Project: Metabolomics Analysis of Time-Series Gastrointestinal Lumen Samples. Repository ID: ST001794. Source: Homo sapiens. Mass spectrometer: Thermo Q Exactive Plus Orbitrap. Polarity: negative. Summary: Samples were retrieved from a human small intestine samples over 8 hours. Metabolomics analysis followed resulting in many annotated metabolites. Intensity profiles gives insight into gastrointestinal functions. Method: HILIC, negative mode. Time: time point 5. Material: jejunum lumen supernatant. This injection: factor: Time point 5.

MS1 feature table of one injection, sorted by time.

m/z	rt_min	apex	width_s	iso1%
286.911	6.90	1.0e5	2	-
99.007	6.91	8.3e5	3	-
72.942	6.91	2.7e5	5	-
345.039	6.91	2.2e5	4	17
261.127	6.91	1.8e5	3	-
156.846	6.91	1.7e5	3	-
85.028	6.91	1.7e5	2	-
159.844	6.91	1.6e5	3	-
168.831	6.91	1.4e5	3	-
96.968	6.91	1.2e5	7	-
133.013	6.91	1.2e5	8	-
213.878	6.91	1.1e5	3	-
315.832	6.91	1.0e5	2	-
170.832	6.91	9.9e4	8	-
132.866	6.91	5.2e5	3	-
352.103	6.91	4.7e5	9	21
175.023	6.91	3.8e5	9	8
256.821	6.91	2.7e5	5	-
219.844	6.91	2.7e5	5	-
258.818	6.91	2.6e5	5	-
161.841	6.91	2.6e5	4	-
381.048	6.91	2.5e5	2	-
253.826	6.91	2.4e5	5	-
261.812	6.91	1.9e5	5	-
221.841	6.91	1.8e5	5	-
154.848	6.91	1.5e5	3	-
299.865	6.91	1.4e5	5	-
75.007	6.91	1.3e5	2	-
272.124	6.91	1.2e5	3	-
169.832	6.91	1.1e5	5	-
330.202	6.91	9.6e4	3	-
129.018	6.92	5.9e5	5	-
448.160	6.92	2.4e5	2	30
261.891	6.92	2.1e5	5	-
182.031	6.92	1.5e5	7	-
96.921	6.92	1.5e5	5	-
116.002	6.92	1.4e5	3	-
297.868	6.92	1.3e5	5	-
152.882	6.92	1.2e5	4	-
495.222	6.92	1.1e5	2	-
150.885	6.92	1.1e5	4	-
388.079	6.92	9.6e4	3	-
201.801	6.93	8.2e5	4	-
205.838	6.93	5.7e5	3	-
207.835	6.93	5.6e5	3	-
221.902	6.93	3.1e5	4	-
174.838	6.93	2.3e5	3	-
172.841	6.93	2.3e5	3	-
209.833	6.93	1.8e5	3	-
179.839	6.93	1.6e5	2	-
191.055	6.93	1.6e5	16	-
181.836	6.93	1.6e5	2	-
125.871	6.93	1.3e5	3	-
223.899	6.93	1.3e5	4	-
357.213	6.93	1.0e5	3	-
177.912	6.94	1.1e5	4	-
193.814	6.95	3.5e5	4	-
161.044	6.95	3.3e5	5	9
94.923	6.96	5.2e5	3	-
610.358	6.96	1.1e5	2	41
263.888	6.96	1.4e5	5	-
203.081	6.97	4.1e5	3	11
87.007	6.98	3.2e5	2	-
91.002	6.98	8.6e5	2	-
211.132	6.98	6.8e5	2	11
161.044	6.98	4.4e5	2	-
216.992	6.98	3.0e5	8	5
112.984	6.98	2.2e5	6	-
210.125	6.98	1.9e5	2	-
441.115	6.98	1.3e5	4	25
99.007	6.99	8.3e5	4	4
297.037	6.99	4.7e5	3	12
171.028	6.99	3.8e5	4	7
161.008	6.99	3.3e5	8	6
71.012	6.99	2.1e5	8	-
196.985	6.99	1.7e5	8	-
232.930	6.99	1.1e5	5	20
115.002	6.99	1.1e5	6	-
129.018	7.00	6.7e5	5	-
124.990	7.00	4.5e5	3	-
414.179	7.00	4.1e5	2	23
111.007	7.00	3.8e5	5	-
187.940	7.00	3.7e5	4	-
100.932	7.00	3.1e5	4	-
116.927	7.00	2.5e5	6	-
85.028	7.00	2.1e5	6	-
82.953	7.00	1.4e5	9	-
214.995	7.00	8.8e5	8	-
172.120	7.00	8.0e5	3	9
378.202	7.00	6.5e5	3	22
161.044	7.00	4.7e5	2	-
87.007	7.00	3.3e5	3	-
218.029	7.00	2.7e5	4	9
112.986	7.00	2.0e5	2	-
100.002	7.00	1.6e5	4	-
61.987	7.00	1.5e5	8	-
72.992	7.00	1.3e5	4	-
115.919	7.00	1.1e5	2	-
102.955	7.01	1.0e5	3	-
210.982	7.02	2.4e5	3	-
108.900	7.02	1.7e5	1	-
110.897	7.02	1.3e5	1	-
242.077	7.02	9.7e4	2	-
89.023	7.02	8.8e5	11	-
293.087	7.02	4.3e5	2	12
132.866	7.02	4.0e5	3	-
112.984	7.02	3.5e5	4	-
339.092	7.02	3.0e5	2	13
118.929	7.02	2.1e5	1	-
116.024	7.06	9.6e4	1	-
296.881	7.08	6.6e5	8	-
298.879	7.08	1.4e5	8	-
212.920	7.08	2.3e5	7	4
380.842	7.09	4.5e5	8	6
464.803	7.09	2.4e5	8	8
548.765	7.09	2.0e5	6	-
161.044	7.09	1.3e5	2	-
632.726	7.09	1.1e5	6	-
550.763	7.09	9.2e4	7	-
75.007	7.10	1.4e5	1	-
129.961	7.11	1.2e5	3	-
140.148	7.12	2.9e5	1	-
116.024	7.12	9.4e4	1	-
130.086	7.13	4.9e5	3	6
99.007	7.13	1.9e5	1	-
224.110	7.13	1.1e5	3	-
140.148	7.14	6.8e5	2	5
283.066	7.15	4.0e5	3	8
219.050	7.15	3.2e5	3	8
97.028	7.15	3.0e5	2	4
99.007	7.15	2.9e5	2	-
292.218	7.15	1.2e5	3	14
101.023	7.15	1.1e5	8	4
116.024	7.16	1.1e5	2	-
100.932	7.16	1.0e5	2	-
132.866	7.17	3.0e5	2	-
118.929	7.17	1.5e5	1	-
129.018	7.17	2.6e5	2	-
161.044	7.17	1.6e5	5	-
91.002	7.18	8.0e5	9	-
75.007	7.18	1.8e5	5	-
118.929	7.18	1.7e5	5	-
193.034	7.18	1.1e5	14	8
187.036	7.19	2.6e5	6	-
97.028	7.19	1.1e5	2	-
111.007	7.20	1.1e5	3	-
273.037	7.21	3.6e5	6	9
61.987	7.21	1.0e5	3	-
142.997	7.22	6.7e5	4	-
128.958	7.22	6.0e5	3	-
100.002	7.22	2.1e5	3	-
116.927	7.22	1.6e5	3	-
111.007	7.22	1.3e5	1	-
102.955	7.22	1.3e5	1	-
161.044	7.24	1.8e5	4	-
142.997	7.25	8.4e5	2	5
134.863	7.25	3.1e5	20	-
111.007	7.25	1.7e5	1	-
208.985	7.25	5.7e5	9	7
132.866	7.25	4.3e5	6	-
99.007	7.25	4.3e5	6	-
214.995	7.25	3.7e5	12	-
352.103	7.25	3.4e5	11	17
87.007	7.25	3.0e5	3	-
102.955	7.25	1.7e5	4	-
335.061	7.25	1.7e5	21	14
115.919	7.25	1.5e5	5	-
136.862	7.25	1.4e5	21	-
216.992	7.25	1.3e5	12	7
115.919	7.27	1.8e5	4	-
100.932	7.27	3.6e5	8	-
61.987	7.27	1.9e5	4	-
144.922	7.27	1.1e5	8	-
111.007	7.29	2.0e5	4	-
331.079	7.29	9.8e4	5	11
129.018	7.29	5.8e5	7	8
215.055	7.29	3.7e5	3	9
99.007	7.30	4.8e5	2	-
87.007	7.30	3.2e5	3	-
116.024	7.30	1.1e5	10	-
173.008	7.31	6.2e5	17	6
218.029	7.31	5.4e5	11	-
261.061	7.31	5.2e5	4	12
100.002	7.31	3.0e5	6	-
191.055	7.31	2.4e5	31	8
85.028	7.31	2.1e5	4	-
72.992	7.31	1.9e5	11	-
357.213	7.31	1.8e5	2	20
175.023	7.31	1.8e5	12	7
145.013	7.31	1.7e5	27	6
231.930	7.32	8.0e5	7	-
91.002	7.32	7.5e5	4	-
99.007	7.32	4.5e5	4	5
172.956	7.32	3.4e5	14	-
87.007	7.32	3.1e5	3	-
187.940	7.32	2.4e5	7	-
111.007	7.32	2.3e5	3	7
140.149	7.32	1.6e5	2	6
218.962	7.32	9.3e4	13	-
245.066	7.32	3.8e5	12	11
